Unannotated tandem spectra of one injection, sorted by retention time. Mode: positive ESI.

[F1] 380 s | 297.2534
280.2339=19%  279.2318=59%  277.2150=17%  275.2549=52%  258.2525=22%  257.2481=100%  251.2369=25%  239.2351=20%  233.2312=15%  170.1250=15%  169.1214=76%  155.1428=15%  153.1274=25%  137.1314=17%  135.1169=15%  127.1129=19%  123.1173=35%  95.0854=16%

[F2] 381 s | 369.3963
367.3982=47%  367.1432=75%  354.3010=50%  345.2166=100%  338.1687=58%  325.3267=90%  324.3274=100%  297.1799=47%  267.2670=47%  259.1421=53%  256.1392=55%  163.1461=47%  151.1110=53%

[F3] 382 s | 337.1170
335.2538=54%  335.2229=100%  318.2419=51%  315.8417=70%  257.2448=46%  207.0972=95%  182.1196=62%  172.1214=51%  156.1454=54%  151.0939=57%  121.1030=59%

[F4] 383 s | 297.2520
279.2324=18%  275.2601=22%  261.2167=11%  257.2481=57%  251.2376=65%  239.2357=8%  233.2250=14%  184.1395=11%  183.1383=100%  170.1596=17%  169.1585=53%  151.1501=9%  141.1248=30%  137.1349=12%  135.1168=14%  127.1147=9%  123.1155=10%  123.0405=8%

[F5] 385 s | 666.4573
662.4605=18%  658.9341=14%  549.6920=18%  502.8306=15%  491.8569=14%  489.7251=17%  475.8077=17%  455.2194=15%  365.1310=23%  357.2378=14%  185.0721=17%  184.0734=100%  181.1526=13%  178.0777=15%  174.1202=15%  124.9990=34%  121.1003=17%  98.9832=25%

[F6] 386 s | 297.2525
280.2324=38%  279.2307=78%  275.2610=30%  261.2202=28%  258.2538=22%  257.2469=100%  251.2383=28%  243.2102=23%  239.2362=26%  233.2273=54%  169.1555=21%  153.1281=50%  137.1369=17%  135.1178=22%  131.0835=18%  121.0990=19%  109.1017=29%  93.0706=16%

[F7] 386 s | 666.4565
663.4593=29%  660.3005=9%  649.4482=9%  648.4048=9%  541.3931=10%  525.8243=9%  502.3651=8%  455.2194=10%  408.7592=9%  371.1601=11%  366.1381=14%  291.2428=10%  255.2332=13%  185.0743=17%  184.0727=100%  133.0870=14%  124.9979=21%  104.1063=9%

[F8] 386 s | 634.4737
619.4315=30%  618.4180=40%  617.4284=100%  606.3115=16%  521.3523=19%  457.3544=18%  454.3683=20%  403.2069=16%  343.2257=16%  337.1041=45%  291.2313=19%  261.2460=18%  233.1127=15%  227.2010=17%  199.1122=17%  177.1161=29%  133.0868=16%  105.0701=17%

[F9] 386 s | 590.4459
588.3845=18%  580.9349=15%  574.4035=29%  573.4643=12%  573.3987=100%  502.8257=13%  457.2439=13%  447.2769=23%  365.1347=12%  353.2503=13%  307.7813=14%  297.1644=14%  291.2280=17%  221.1340=13%  178.1226=14%  177.1131=19%  133.0839=23%  95.0890=13%

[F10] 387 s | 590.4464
588.4199=11%  588.3667=14%  574.4057=18%  573.3994=100%  553.3442=13%  485.3455=10%  291.2339=15%  265.2589=11%  265.1664=14%  248.2102=10%  221.1358=9%  201.1824=9%  177.1113=14%  167.1061=10%  133.0882=13%  118.0847=9%  105.0762=9%  96.0780=9%

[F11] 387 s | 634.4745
631.3969=32%  618.4311=30%  617.4285=100%  491.2854=27%  395.8669=23%  367.2116=25%  339.1587=32%  318.2455=24%  315.1743=25%  291.1546=30%  287.1787=23%  265.1638=40%  247.2050=30%  166.0975=26%  145.0676=28%  133.0858=25%  124.0792=27%  114.0627=23%

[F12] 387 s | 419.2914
407.7107=58%  400.3773=63%  394.2218=100%  355.1436=53%  348.1643=53%  339.1552=53%  333.1675=61%  317.1788=53%  273.1562=92%  257.0660=55%  248.2524=55%  225.9381=58%  210.1231=58%  205.0728=68%  165.0793=55%  163.0748=82%  131.0669=61%  127.1497=63%

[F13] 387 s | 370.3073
353.3193=7%  348.1346=7%  327.1985=7%  325.3272=9%  324.3246=16%  228.1326=15%  227.1281=100%  209.1162=7%  196.0938=7%  185.1263=7%  185.0262=7%  166.0924=11%  165.0922=28%  134.0886=7%  133.0867=17%  127.1453=7%  121.0635=12%  91.0513=7%

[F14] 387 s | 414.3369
398.2932=9%  397.2954=21%  387.1647=6%  373.1599=7%  369.1629=7%  319.2784=7%  272.1588=24%  271.1542=100%  247.1697=6%  223.1674=6%  209.1212=16%  165.0870=15%  164.9261=6%  164.1202=6%  133.0861=12%  121.0655=6%  107.0829=6%  104.0657=7%

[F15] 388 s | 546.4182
531.3772=13%  530.3742=31%  529.3738=100%  526.6636=7%  509.9843=8%  423.3141=10%  405.2497=10%  404.2425=11%  403.2366=32%  315.1745=15%  291.2291=28%  280.3001=8%  221.1375=8%  191.1173=10%  177.1139=11%  135.0805=9%  133.0860=12%  111.1178=8%

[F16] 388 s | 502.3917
486.3485=24%  485.3473=100%  441.3187=16%  360.2064=11%  359.2061=75%  333.1568=9%  315.1905=11%  291.2306=18%  279.2326=9%  271.1513=11%  265.1685=14%  253.1435=16%  177.1105=11%  165.0928=25%  133.0838=18%  119.0856=14%  109.0630=8%  103.0582=8%

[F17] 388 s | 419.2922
400.3099=16%  399.2549=13%  359.2508=13%  342.0555=15%  339.1598=16%  333.1664=16%  302.1084=14%  296.2246=14%  272.1570=13%  239.1481=14%  226.1534=14%  221.1169=24%  171.1153=23%  163.0746=100%  162.0890=16%  133.0845=16%  105.0681=12%  105.0363=22%

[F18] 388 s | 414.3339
398.2971=8%  397.2957=15%  369.1660=5%  273.1649=4%  272.1551=21%  271.1536=100%  270.1428=5%  264.2691=4%  247.2051=7%  233.1219=4%  230.1444=5%  165.0916=17%  159.1084=4%  146.0944=5%  144.0803=4%  133.0876=6%  121.0637=16%  105.0327=4%

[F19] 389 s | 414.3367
411.3184=3%  398.3004=5%  397.2959=27%  351.1593=3%  333.1459=3%  291.2327=4%  273.1591=4%  272.1576=18%  271.1544=100%  270.1295=4%  247.2031=3%  209.1176=5%  183.1033=4%  177.1112=5%  165.0922=11%  163.0739=6%  133.0850=9%  121.0668=3%

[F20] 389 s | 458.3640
442.3263=11%  441.3207=60%  397.2955=15%  369.1645=14%  363.3093=20%  316.1838=17%  315.1806=100%  303.1148=7%  291.2301=13%  272.1573=9%  271.1515=10%  247.2048=9%  221.1360=11%  165.0890=13%  135.0758=7%  133.0864=10%  123.1177=9%  121.0665=15%

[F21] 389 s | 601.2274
598.3956=60%  597.8947=48%  594.4185=92%  593.9182=50%  586.5551=54%  586.4011=60%  565.3638=54%  564.4020=48%  502.8188=67%  383.7419=48%  335.8549=46%  283.2685=56%  261.1176=46%  233.0784=100%  228.1640=52%  183.2103=46%  163.0827=46%  152.0756=48%

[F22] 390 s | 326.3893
303.2874=37%  286.2750=57%  285.2791=100%  283.2603=36%  267.2635=32%  260.9762=27%  247.2406=23%  230.1354=24%  219.2082=24%  213.1775=24%  209.1900=26%  201.1852=23%  184.1059=23%  183.1026=50%  165.0930=51%  163.1411=23%  151.1478=25%  129.0715=24%

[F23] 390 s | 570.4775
568.4388=36%  565.4318=18%  555.4341=18%  554.4322=43%  553.4291=100%  551.4077=22%  527.9821=26%  372.2354=28%  371.2220=36%  353.2126=24%  327.2020=26%  284.1677=22%  223.0990=18%  221.1334=24%  219.1256=20%  177.1131=24%  134.0902=30%  133.0856=28%

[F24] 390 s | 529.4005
527.8777=54%  527.4342=96%  526.4317=100%  523.3537=36%  521.8779=46%  521.3759=62%  520.8698=59%  519.8732=42%  509.4127=40%  320.7553=35%  312.2303=33%  289.1685=35%  254.1448=32%  199.1261=33%  177.1112=38%  133.0864=52%  124.0836=64%  102.0695=28%

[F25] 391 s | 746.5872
744.5494=85%  730.5504=57%  729.5497=100%  639.3539=61%  638.3690=52%  547.3117=61%  505.3475=46%  466.5672=61%  429.1537=52%  419.2362=48%  388.1279=48%  296.1525=50%  280.1901=46%  252.9797=46%  171.1056=48%  149.0577=59%  133.0878=87%  109.1024=48%

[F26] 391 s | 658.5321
656.4883=61%  642.4877=31%  641.4889=100%  639.4504=37%  562.0142=41%  471.3463=39%  459.2818=69%  350.1480=36%  274.1790=31%  251.2047=31%  227.1304=39%  222.1438=44%  205.0158=33%  178.1172=49%  177.1107=31%  135.0804=31%  115.0756=28%  102.0675=29%

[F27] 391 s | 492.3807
490.8140=19%  490.3176=43%  489.3766=13%  486.8257=15%  486.3291=22%  485.3556=15%  484.8501=33%  484.3495=88%  483.8515=100%  475.3271=12%  393.2621=17%  392.7414=18%  339.7206=13%  285.2815=13%  265.1617=15%  243.1563=12%  221.1439=12%  133.0860=15%

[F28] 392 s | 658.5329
656.5029=48%  655.4149=21%  642.4888=41%  641.4771=100%  569.1633=23%  516.0045=23%  492.3987=21%  459.2912=21%  367.1505=19%  315.2883=27%  272.2631=23%  221.1404=32%  219.1227=19%  197.0582=21%  183.0088=20%  144.0754=22%  117.0935=20%  111.0842=19%

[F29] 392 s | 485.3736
483.8558=25%  483.4111=49%  482.4043=39%  479.8211=43%  479.3174=33%  477.8412=33%  477.3459=69%  476.8402=100%  475.3324=21%  465.3831=43%  407.3388=24%  392.7515=22%  384.2381=21%  289.1597=21%  252.1740=20%  177.1129=33%  133.0832=27%  89.0627=27%

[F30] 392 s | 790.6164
788.5771=33%  774.5533=47%  773.5660=100%  600.3435=32%  590.8384=31%  540.0059=35%  467.2220=49%  405.8820=31%  339.0687=32%  325.1526=31%  319.2250=36%  315.2872=60%  239.1710=32%  231.1830=36%  227.1230=74%  129.0715=40%  109.0297=31%  107.0870=39%

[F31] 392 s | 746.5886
744.5569=17%  744.4306=14%  731.5459=14%  730.5426=34%  729.5370=100%  587.4893=14%  547.3241=16%  484.3771=15%  483.3789=17%  447.3581=12%  445.2216=18%  372.8641=13%  353.2162=18%  253.1885=13%  202.9657=13%  177.1116=23%  133.0853=22%  125.0955=25%

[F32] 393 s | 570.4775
568.4297=70%  567.8645=24%  555.4396=28%  554.4405=43%  553.4257=100%  551.4138=25%  529.4868=25%  468.1705=27%  430.3160=33%  371.2298=32%  316.2977=23%  283.0929=22%  221.1387=30%  156.9563=23%  133.0866=36%  105.0293=24%  102.0896=22%  95.0071=24%

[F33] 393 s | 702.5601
700.5170=41%  687.5280=21%  686.5088=17%  685.5106=100%  621.9890=20%  549.8963=17%  441.3315=16%  436.2630=17%  417.2560=17%  397.2485=35%  293.1357=17%  265.2783=16%  189.0995=15%  175.0973=17%  175.0368=16%  171.1030=17%  133.0878=17%  127.1407=16%

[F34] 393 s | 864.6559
862.6229=35%  861.6148=47%  850.6133=34%  847.5872=100%  729.5129=35%  531.2551=35%  445.2207=74%  405.2374=32%  385.1841=32%  338.1833=35%  327.2065=39%  266.1663=34%  257.2528=40%  195.0261=34%  178.1146=32%  169.1891=34%  133.0867=68%  117.0945=32%

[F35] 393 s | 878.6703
861.6104=100%  794.3497=59%  573.3641=65%  541.3466=65%  531.2658=71%  486.8556=71%  371.1692=59%  355.2859=68%  293.2072=59%  280.0803=59%  279.1594=68%  271.2491=74%  263.1776=62%  260.1705=62%  233.0580=65%  177.1140=82%  133.0819=65%  131.0737=59%

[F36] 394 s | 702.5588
700.5168=20%  700.4470=32%  687.5364=17%  686.5161=31%  685.5092=100%  677.3638=17%  612.8843=15%  503.3102=24%  439.3332=21%  365.1345=20%  309.1895=20%  303.0766=16%  245.1484=16%  241.8103=15%  223.1050=16%  177.1104=28%  111.0821=18%  78.8971=16%

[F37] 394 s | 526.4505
524.4124=19%  511.4083=12%  510.4058=36%  509.4033=100%  507.3817=24%  428.7627=11%  428.2626=13%  328.2324=9%  328.2056=15%  327.2009=43%  327.1455=9%  315.2864=11%  254.1512=9%  243.1558=9%  221.1397=29%  179.1856=9%  177.1144=24%  133.0847=14%

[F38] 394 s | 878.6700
861.6053=100%  776.2429=29%  749.9365=32%  614.3076=32%  579.1487=30%  565.3281=29%  538.3210=36%  419.0084=32%  408.6908=29%  401.2531=32%  378.9160=33%  327.1923=36%  311.0908=33%  299.1402=35%  296.2142=30%  283.2737=29%  177.1118=29%  133.0857=28%

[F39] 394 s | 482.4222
480.3889=12%  467.3864=12%  466.3795=31%  465.3794=100%  463.3692=25%  458.1792=12%  443.2656=11%  439.8126=11%  384.2367=10%  322.2018=13%  296.1869=10%  284.1777=14%  283.1758=46%  265.1597=12%  199.1234=17%  177.1134=29%  133.0826=27%  127.1525=10%

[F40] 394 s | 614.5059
612.4735=25%  598.4594=28%  597.4568=100%  583.2757=12%  577.3672=13%  553.4284=17%  425.2983=12%  416.2520=13%  415.2573=21%  316.2864=14%  309.1794=22%  295.6875=16%  277.2262=12%  262.1208=12%  221.1402=24%  177.1102=32%  133.0845=23%  106.0711=13%

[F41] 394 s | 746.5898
744.5425=12%  731.5743=9%  730.5442=13%  729.5344=24%  547.3317=14%  485.3694=19%  484.3694=67%  483.3664=100%  329.0650=9%  294.1579=12%  265.1627=13%  228.1265=8%  227.1261=14%  171.1031=9%  133.0855=9%  127.1139=11%  125.0976=26%  105.0680=8%

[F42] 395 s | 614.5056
612.4681=16%  598.4618=37%  597.4550=100%  416.2673=15%  415.2580=31%  359.3210=8%  327.2021=9%  315.2875=12%  265.1673=16%  252.1773=9%  246.1379=10%  227.2372=10%  221.1421=10%  183.2083=11%  177.1116=14%  166.0848=8%  133.0874=27%  109.0651=9%

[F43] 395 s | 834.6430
818.5762=36%  817.5847=100%  794.3781=24%  729.5455=24%  647.6609=31%  635.4041=42%  627.2812=24%  534.1407=24%  437.1773=28%  367.1888=26%  365.1268=24%  265.1715=24%  254.9697=24%  221.1641=23%  161.1184=29%  135.0781=26%  134.0909=29%  133.0867=30%

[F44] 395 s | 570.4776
568.8587=12%  555.4370=20%  554.4302=31%  553.4295=100%  552.4244=12%  527.9949=14%  480.7961=14%  371.2311=43%  353.2205=16%  315.2857=18%  309.1896=16%  271.2611=21%  265.1593=31%  243.1478=12%  221.1380=29%  183.2087=11%  177.1129=28%  133.0862=44%

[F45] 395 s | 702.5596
700.4531=18%  687.5117=22%  686.5146=64%  685.5087=100%  659.4067=19%  503.3078=18%  503.2979=20%  375.1598=19%  373.2022=16%  353.2148=29%  331.2072=17%  291.1954=18%  265.1715=24%  257.1585=20%  221.1314=19%  178.1147=16%  177.1204=28%  133.0844=21%

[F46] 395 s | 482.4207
466.3817=11%  465.3792=100%  463.3637=18%  385.2390=11%  384.7296=14%  362.7200=11%  358.2491=10%  315.2889=12%  284.1861=19%  283.1761=52%  271.2654=10%  221.1327=16%  199.1238=11%  177.1142=14%  166.0950=10%  155.0963=11%  133.0873=30%  93.9116=11%

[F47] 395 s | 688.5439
685.5096=25%  672.4954=53%  671.4964=100%  671.4075=12%  504.3085=14%  503.3079=21%  495.1867=13%  397.2329=15%  371.2242=18%  315.2838=26%  309.1954=19%  301.2728=25%  265.1649=14%  257.2465=38%  221.1358=20%  177.1121=26%  161.1149=16%  133.0865=26%

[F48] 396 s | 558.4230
556.4462=32%  553.3820=11%  552.8674=13%  552.3688=48%  550.8997=13%  550.3934=62%  549.8885=100%  507.3552=17%  461.2710=16%  448.9409=13%  399.3682=14%  331.0228=11%  293.2142=13%  219.1199=11%  199.1334=15%  177.1147=24%  133.0864=41%  102.0694=13%

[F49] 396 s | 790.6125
774.5582=57%  773.5673=100%  658.2281=28%  610.5095=25%  592.3622=25%  591.3480=46%  583.7850=29%  573.3312=27%  357.9106=28%  353.2168=27%  313.0602=25%  221.1385=33%  197.1366=27%  183.9111=25%  171.1110=28%  135.0943=29%  134.0887=25%  113.1304=25%

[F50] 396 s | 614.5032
612.8879=19%  612.4562=26%  604.8879=17%  598.4559=36%  597.4589=100%  582.3592=22%  416.2701=24%  415.2520=24%  371.2422=18%  337.1095=17%  318.1996=16%  283.1753=23%  243.1479=16%  225.2215=17%  183.2088=20%  168.1100=18%  161.1412=22%  133.0873=55%

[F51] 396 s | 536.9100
533.3750=11%  531.3469=17%  530.8598=23%  530.3578=32%  529.3848=14%  528.8792=16%  528.3777=62%  527.8736=100%  450.2815=15%  437.2776=18%  436.7729=15%  414.7382=11%  243.1479=10%  144.0732=11%  133.0855=25%  125.0979=10%  124.0815=11%  102.0679=12%

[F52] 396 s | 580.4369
578.3563=72%  577.4180=59%  577.3401=55%  575.8762=43%  573.4026=72%  572.9111=51%  572.4034=100%  571.9023=94%  484.2930=49%  462.1120=42%  399.3583=51%  364.7737=49%  330.9758=45%  329.2202=42%  211.1013=49%  177.1107=60%  133.0850=64%  111.0780=49%

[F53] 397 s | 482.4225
468.3892=8%  467.3861=9%  466.3823=40%  465.3797=100%  284.1805=11%  283.1735=67%  271.2661=7%  265.1659=12%  239.1502=8%  227.2389=8%  221.1382=19%  195.1225=8%  183.2151=7%  177.1135=25%  134.0896=9%  133.0865=51%  131.0678=7%  102.0696=6%

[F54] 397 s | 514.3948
512.4150=26%  508.8502=33%  508.3379=41%  508.2933=8%  506.8656=22%  506.3679=53%  505.8651=100%  496.3768=8%  436.1058=8%  414.7617=26%  406.2534=11%  318.1997=8%  298.1647=12%  177.1149=27%  146.0920=10%  133.0868=22%  124.0815=13%  102.0682=12%

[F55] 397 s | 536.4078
533.3992=30%  531.3537=34%  530.8605=48%  530.3543=26%  528.8777=57%  528.3802=88%  527.8787=100%  437.7744=35%  437.2764=33%  436.7760=50%  290.7276=23%  290.1603=37%  199.1264=24%  177.1120=27%  133.0865=61%  124.0837=20%  118.0940=21%  111.0717=20%

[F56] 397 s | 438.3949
423.3617=8%  422.3527=25%  421.3542=100%  395.2030=7%  387.1929=6%  340.2056=18%  317.8168=6%  315.2961=7%  278.1242=6%  271.2573=7%  239.1484=47%  221.1376=9%  205.0104=6%  199.1264=12%  177.1143=12%  133.0850=27%  119.0813=6%  113.1326=11%

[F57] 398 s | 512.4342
506.3650=14%  505.8636=22%  497.3870=11%  496.3925=52%  495.3894=100%  414.7629=32%  406.2499=15%  327.2029=22%  301.2750=12%  265.1664=12%  257.2473=18%  243.1523=13%  221.1390=21%  199.1259=11%  183.2113=13%  177.1110=42%  161.1160=10%  133.0862=37%

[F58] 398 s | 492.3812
489.3174=6%  487.3388=6%  486.8376=9%  486.3279=27%  485.3466=9%  484.8575=9%  484.3527=52%  483.8506=100%  475.3366=9%  395.7325=7%  395.2241=9%  392.7492=19%  384.2360=6%  323.2368=7%  221.1415=8%  177.1099=9%  133.0855=16%  102.0656=8%

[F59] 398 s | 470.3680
468.3900=30%  464.8162=11%  464.3163=25%  463.3455=7%  462.8380=8%  462.3360=30%  461.8364=100%  452.3696=6%  451.3643=20%  374.2094=5%  373.2159=13%  371.2412=5%  370.7362=17%  364.7803=5%  362.2231=6%  276.1597=5%  177.1140=7%  133.0874=13%

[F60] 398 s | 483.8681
482.2202=24%  481.2151=17%  475.3401=15%  467.3849=16%  466.3810=28%  465.3794=100%  450.2841=15%  449.3260=41%  395.2268=24%  392.7536=25%  384.2359=37%  315.2879=15%  283.1736=42%  271.2672=20%  265.1664=19%  221.1394=16%  177.1123=16%  133.0860=26%

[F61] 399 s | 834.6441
832.4848=40%  819.5883=49%  818.5908=57%  817.5854=100%  635.4072=33%  597.4930=33%  449.2402=42%  267.1633=33%  252.1427=31%  226.1864=36%  197.0975=31%  193.0710=34%  191.1448=31%  178.0803=34%  177.1106=31%  175.0975=31%  138.0895=36%  133.0881=37%

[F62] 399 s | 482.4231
466.3814=30%  465.3787=100%  449.3243=6%  421.3356=7%  384.2367=6%  285.1800=7%  284.1771=12%  283.1754=57%  271.2614=8%  265.1636=11%  240.1161=5%  221.1364=15%  199.1268=5%  183.2111=7%  178.1164=5%  177.1131=19%  155.1012=7%  133.0853=19%

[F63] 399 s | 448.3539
442.8041=31%  442.3018=52%  441.3163=11%  440.8245=11%  440.3227=52%  439.8231=100%  432.3154=12%  431.3182=14%  403.3217=19%  385.3128=21%  375.3265=12%  351.1989=22%  348.7240=11%  340.7036=9%  340.2096=21%  134.0896=11%  133.0872=12%  113.1315=9%

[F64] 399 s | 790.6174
788.5334=12%  774.5670=28%  773.5588=100%  591.3604=13%  397.3321=11%  347.2414=11%  315.8950=12%  310.2033=12%  309.1887=19%  283.0831=12%  271.2670=12%  252.0732=11%  221.1346=19%  178.1121=11%  177.1125=30%  149.1380=12%  133.0853=18%  113.1367=13%

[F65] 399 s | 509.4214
496.3936=17%  495.3882=100%  417.2419=6%  407.3333=6%  345.2968=4%  328.2035=7%  327.2006=30%  315.2861=6%  302.2770=4%  301.2733=11%  283.1749=4%  265.1633=8%  257.2462=8%  239.1547=4%  221.1413=9%  213.2175=10%  177.1131=17%  133.0862=19%

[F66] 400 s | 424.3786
409.3440=7%  408.3401=36%  407.3366=100%  363.3103=3%  318.1963=4%  301.2724=6%  257.2465=18%  240.1534=7%  239.1484=48%  221.1365=7%  199.1227=5%  195.1202=6%  177.1126=13%  169.1938=6%  134.0910=4%  133.0859=29%

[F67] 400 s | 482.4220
467.3929=8%  466.3806=21%  465.4388=3%  465.3790=100%  315.2896=9%  284.1810=6%  283.1749=37%  271.2621=8%  239.1482=3%  227.2353=4%  221.1405=5%  183.2107=5%  177.1127=18%  133.0859=14%  117.0907=4%  113.1308=4%

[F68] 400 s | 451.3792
448.8349=18%  448.3385=15%  442.8059=32%  442.3013=100%  440.8203=28%  440.3240=45%  439.8243=28%  362.2232=16%  351.7035=38%  351.1978=27%  349.2215=19%  348.7261=14%  340.7078=14%  340.2103=27%  320.1815=12%  243.1501=14%  177.1133=14%  133.0853=28%

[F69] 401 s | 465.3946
452.3625=14%  451.3642=100%  407.3473=5%  363.3058=6%  319.2873=6%  301.2799=9%  283.1746=42%  265.1665=7%  257.2513=17%  239.1528=7%  228.2392=5%  221.1385=6%  213.2195=6%  188.1058=10%  178.1102=8%  177.1126=12%  133.0860=26%  117.0883=7%

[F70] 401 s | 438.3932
423.3545=10%  422.3541=51%  421.3524=100%  377.3215=6%  340.2072=5%  315.2864=6%  296.1834=6%  271.2617=4%  241.1533=5%  240.1516=14%  239.1493=84%  221.1381=5%  199.1245=6%  181.1925=4%  177.1118=15%  151.0958=6%  133.0854=23%  113.1314=5%

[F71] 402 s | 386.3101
384.7428=38%  384.2498=100%  377.2459=17%  349.3004=15%  347.8120=13%  242.1165=15%  227.1265=11%  223.0664=13%  196.0688=13%  188.1030=16%  177.1109=17%  155.0988=17%  133.0848=23%  127.1139=13%  102.0675=30%  93.0715=17%

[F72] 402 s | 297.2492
295.2227=11%  275.2589=14%  263.2260=8%  257.2474=100%  240.2392=6%  239.2379=25%  237.2150=6%  166.1693=9%  165.1662=7%  163.1487=9%  157.1233=10%  154.9007=7%  151.1477=7%  127.1071=10%  126.0357=10%  109.1003=8%  104.0779=9%  103.0541=8%

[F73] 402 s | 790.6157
775.5695=9%  774.5641=49%  773.5654=100%  693.4760=18%  601.3260=10%  591.3570=14%  473.2730=14%  425.7956=9%  401.2172=20%  377.1966=13%  315.2897=25%  271.2550=25%  221.1373=25%  183.2113=13%  177.1098=24%  177.0933=20%  133.0854=25%  117.0925=12%

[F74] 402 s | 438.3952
422.3549=13%  421.3516=100%  406.2548=9%  340.7110=4%  340.2084=3%  315.2892=5%  271.2713=6%  240.1537=7%  239.1483=61%  239.0481=3%  227.2389=5%  203.1754=5%  199.1191=4%  183.2100=8%  177.1092=7%  164.0999=3%  133.0853=25%  127.1460=5%

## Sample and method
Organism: Homo sapiens
Acquired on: maXis
Preparation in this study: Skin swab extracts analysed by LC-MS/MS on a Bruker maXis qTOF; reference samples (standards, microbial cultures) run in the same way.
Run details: material: skin swab
Project: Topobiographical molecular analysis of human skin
